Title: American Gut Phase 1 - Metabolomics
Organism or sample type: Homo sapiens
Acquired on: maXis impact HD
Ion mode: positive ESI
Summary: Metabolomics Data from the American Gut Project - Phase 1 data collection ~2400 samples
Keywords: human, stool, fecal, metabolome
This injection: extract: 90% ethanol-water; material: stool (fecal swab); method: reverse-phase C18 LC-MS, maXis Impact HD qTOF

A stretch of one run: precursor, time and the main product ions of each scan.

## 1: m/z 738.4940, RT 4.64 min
MZ = 255.211, 257.190, 269.190, 279.211, 297.221, 298.226, 299.232, 315.232, 316.234, 325.215, 343.227, 344.230, 345.239, 361.237, 362.241, 363.249, 378.264, 379.266, 383.218, 401.229, 560.326, 560.829
relative abundance = 3, 2, 4, 5, 26, 6, 2, 24, 5, 4, 55, 13, 4, 100, 24, 6, 14, 4, 18, 10, 5, 3

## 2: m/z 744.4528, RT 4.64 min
MZ = 297.222, 298.224, 315.232, 343.228, 344.231, 345.238, 361.238, 362.240, 363.248, 369.241, 383.219, 384.222, 385.235, 386.240, 387.253, 401.230, 402.232, 403.237, 435.206, 560.327, 560.827, 561.327, 744.453
relative abundance = 4, 2, 3, 5, 4, 3, 5, 4, 5, 5, 100, 25, 13, 3, 4, 55, 12, 2, 2, 3, 5, 3, 8

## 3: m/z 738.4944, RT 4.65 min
MZ = 173.131, 255.211, 269.190, 279.210, 297.221, 298.225, 315.231, 316.234, 325.216, 343.227, 344.230, 345.239, 361.237, 362.241, 363.248, 378.264, 379.266, 383.220, 401.230, 560.326, 560.829
relative abundance = 2, 2, 4, 4, 28, 6, 26, 5, 4, 57, 13, 3, 100, 25, 5, 15, 4, 18, 10, 4, 3

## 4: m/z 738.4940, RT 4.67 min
MZ = 227.179, 255.210, 269.190, 279.210, 297.222, 298.223, 315.231, 316.234, 325.215, 343.227, 344.230, 361.237, 362.240, 363.247, 378.263, 379.266, 383.219, 401.229, 560.326
relative abundance = 2, 2, 5, 5, 26, 6, 24, 5, 3, 51, 12, 100, 25, 5, 16, 4, 17, 9, 3

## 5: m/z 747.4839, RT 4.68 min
MZ = 121.065, 147.080, 161.097, 173.096, 175.111, 187.109, 195.139, 209.154, 235.170, 297.219, 315.231, 343.226, 351.232, 361.236, 362.243, 369.242, 370.244, 383.220, 384.222, 385.236, 386.238, 387.252, 388.255, 401.231, 402.232, 743.461, 744.454, 745.464
relative abundance = 6, 27, 7, 27, 6, 8, 7, 11, 21, 15, 10, 28, 8, 47, 13, 82, 21, 100, 63, 30, 7, 66, 13, 51, 41, 8, 21, 7

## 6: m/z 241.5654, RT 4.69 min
MZ = 101.004, 120.045, 135.110, 142.031, 142.068, 142.157, 143.075, 145.103, 159.115, 161.068, 171.065, 173.072, 173.138, 175.087, 188.075, 190.033, 191.034, 195.103, 196.206, 204.109, 211.088, 213.115, 218.108, 222.186, 223.166, 227.112, 236.119, 239.118
relative abundance = 10, 11, 17, 20, 30, 11, 11, 12, 27, 11, 12, 10, 13, 10, 35, 96, 22, 32, 11, 97, 15, 61, 34, 14, 13, 61, 100, 17

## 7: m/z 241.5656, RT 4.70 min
MZ = 85.012, 101.005, 119.013, 120.044, 130.078, 142.027, 142.069, 143.035, 143.070, 165.092, 171.114, 173.071, 188.073, 190.033, 190.068, 191.034, 191.100, 193.034, 195.104, 204.109, 205.110, 211.086, 213.115, 218.105, 227.111, 228.049, 236.120, 239.121
relative abundance = 8, 14, 12, 10, 8, 8, 78, 8, 10, 9, 12, 12, 46, 90, 11, 33, 13, 8, 20, 100, 9, 15, 38, 10, 30, 10, 33, 13

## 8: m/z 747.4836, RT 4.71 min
MZ = 173.133, 177.127, 197.132, 199.146, 227.179, 239.178, 255.210, 257.190, 269.192, 279.209, 297.221, 298.224, 315.230, 316.234, 323.235, 324.243, 325.217, 343.226, 344.230, 351.232, 359.225, 361.236, 362.241, 363.243, 369.243, 370.242, 387.253, 388.256
relative abundance = 4, 2, 3, 3, 4, 3, 4, 2, 8, 6, 31, 9, 26, 10, 7, 3, 4, 60, 14, 8, 3, 100, 24, 4, 22, 7, 46, 12

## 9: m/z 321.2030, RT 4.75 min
MZ = 81.065, 85.066, 109.102, 117.067, 131.090, 134.097, 147.081, 147.108, 149.127, 161.133, 163.141, 187.113, 201.161, 215.148, 221.151, 263.161, 263.191, 271.032, 291.081, 299.107, 301.227, 301.271, 303.258, 305.228, 306.226, 311.197, 319.198, 321.206
relative abundance = 8, 5, 4, 5, 5, 4, 4, 5, 9, 7, 6, 4, 4, 4, 4, 4, 4, 4, 4, 4, 9, 5, 6, 4, 4, 4, 7, 100

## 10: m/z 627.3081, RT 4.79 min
MZ = 178.090, 212.131, 223.093, 243.935, 245.951, 271.140, 289.152, 291.085, 299.260, 305.145, 336.225, 345.181, 346.183, 363.098, 367.071, 407.096, 427.103, 470.263, 471.274, 472.261, 532.177, 533.189, 534.182, 535.179, 536.180, 595.346, 596.352, 624.036
relative abundance = 14, 12, 9, 12, 8, 8, 11, 12, 19, 9, 10, 90, 11, 8, 9, 8, 8, 42, 8, 8, 16, 12, 10, 9, 14, 100, 23, 29

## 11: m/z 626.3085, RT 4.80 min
MZ = 180.098, 212.915, 243.938, 245.936, 269.941, 271.142, 285.159, 291.086, 299.260, 345.181, 346.182, 354.950, 393.967, 411.083, 414.983, 470.264, 471.274, 477.003, 532.179, 535.181, 541.009, 559.013, 595.353, 596.358, 622.032, 623.032, 623.490, 624.033
relative abundance = 4, 3, 4, 4, 5, 4, 4, 4, 6, 14, 5, 3, 4, 4, 3, 11, 5, 4, 8, 3, 13, 5, 18, 12, 5, 100, 3, 20

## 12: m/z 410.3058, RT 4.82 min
MZ = 112.051, 185.120, 190.156, 215.132, 217.138, 251.189, 260.148, 268.206, 271.189, 271.221, 274.988, 276.106, 281.099, 325.910, 337.262, 348.275, 351.258, 363.287, 373.202, 376.188, 385.180, 391.289, 395.326, 408.224, 408.256, 408.300, 408.776, 410.304
relative abundance = 3, 2, 2, 2, 2, 3, 2, 3, 3, 3, 3, 3, 3, 2, 4, 2, 2, 3, 2, 2, 6, 3, 2, 3, 2, 6, 2, 100
